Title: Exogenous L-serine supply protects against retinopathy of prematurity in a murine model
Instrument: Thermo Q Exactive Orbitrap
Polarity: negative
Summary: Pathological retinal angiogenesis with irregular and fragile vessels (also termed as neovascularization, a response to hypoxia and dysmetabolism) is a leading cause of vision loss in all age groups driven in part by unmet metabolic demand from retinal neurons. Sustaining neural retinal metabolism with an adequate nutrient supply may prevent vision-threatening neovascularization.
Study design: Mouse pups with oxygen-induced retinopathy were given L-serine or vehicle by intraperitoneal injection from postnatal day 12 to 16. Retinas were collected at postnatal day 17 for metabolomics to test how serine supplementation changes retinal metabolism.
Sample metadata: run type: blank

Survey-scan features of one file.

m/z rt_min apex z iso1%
221.8409 27.89 5.9e3 - -
119.0391 27.91 1.4e4 - -
146.0345 27.91 6.8e3 - -
88.4661 27.98 6.3e3 - -
221.8390 27.98 6.0e3 - -
84.4839 28.03 7.2e3 - -
76.9565 28.05 1.4e4 - -
220.1774 28.05 5.5e3 - -
216.9204 28.14 1.0e4 - -
227.2004 28.16 5.7e3 - -
336.8675 28.19 5.8e3 - -
172.9964 28.21 2.3e4 - -
173.9603 28.25 9.7e3 - -
149.0455 28.28 8.8e3 - -
172.9157 28.30 3.8e4 - -
154.9114 28.30 1.8e4 - -
88.0391 28.35 7.2e3 - -
172.9978 28.37 3.4e4 - -
154.9810 28.37 1.9e4 - -
272.8754 28.37 5.8e3 - -
352.8569 28.37 5.4e3 - -
119.0235 28.41 9.7e3 - -
149.0455 28.41 9.4e3 - -
221.8403 28.44 6.2e3 - -
322.8850 28.44 6.2e3 - -
84.4853 28.46 6.2e3 - -
172.9144 28.51 2.9e4 - -
137.0454 28.51 6.2e3 - -
78.3647 28.53 6.6e3 - -
161.0452 28.53 6.0e3 - -
173.9603 28.55 9.5e3 - -
172.9985 28.57 3.0e4 - -
136.9351 28.60 2.3e4 - -
149.0455 28.60 1.0e4 - -
120.0189 28.69 3.4e4 - -
84.4859 28.73 7.3e3 - -
430.8346 28.73 6.7e3 - -
88.4660 28.73 6.4e3 - -
205.0714 28.73 5.6e3 - -
118.9925 28.75 1.3e4 - -
222.9255 28.78 6.0e3 - -
131.0349 28.80 2.0e4 - -
78.3656 28.80 6.9e3 - -
121.0198 28.80 6.9e3 - -
232.0827 28.82 5.5e3 - -
94.9633 28.85 1.5e4 - -
149.0455 28.89 1.1e4 - -
172.9984 28.92 3.0e4 - -
76.9812 28.92 1.3e4 - -
221.8414 28.94 6.1e3 - -
172.9151 28.96 3.8e4 - -
154.9110 28.96 1.7e4 - -
118.9919 28.96 1.4e4 - -
353.8649 29.01 5.8e3 - -
136.9351 29.06 2.4e4 - -
216.9205 29.06 1.2e4 - -
150.0295 29.06 5.3e3 - -
84.4874 29.17 6.9e3 - -
94.9629 29.19 3.7e4 - -
76.9808 29.19 1.6e4 - -
119.0388 29.19 1.4e4 - -
90.9856 29.19 5.8e3 - -
172.9985 29.21 2.9e4 - -
118.9926 29.21 1.2e4 - -
76.9568 29.21 1.2e4 - -
119.0396 29.21 1.2e4 - -
76.9812 29.21 1.2e4 - -
274.8797 29.21 1.1e4 - -
232.9877 29.21 5.4e3 - -
110.0427 29.30 5.6e3 - -
149.0455 29.33 1.5e4 - -
161.0455 29.33 1.1e4 - -
88.4665 29.33 6.4e3 - -
154.9114 29.35 1.8e4 - -
84.4885 29.37 8.0e3 - -
78.3647 29.37 6.5e3 - -
136.9350 29.40 2.3e4 - -
173.9604 29.53 1.1e4 - -
175.0612 29.56 1.4e4 - -
216.9204 29.56 1.1e4 - -
230.9032 29.62 5.4e3 - -
274.9237 29.65 5.8e3 - -
161.0455 29.71 7.9e3 - -
96.0553 29.78 5.8e3 - -
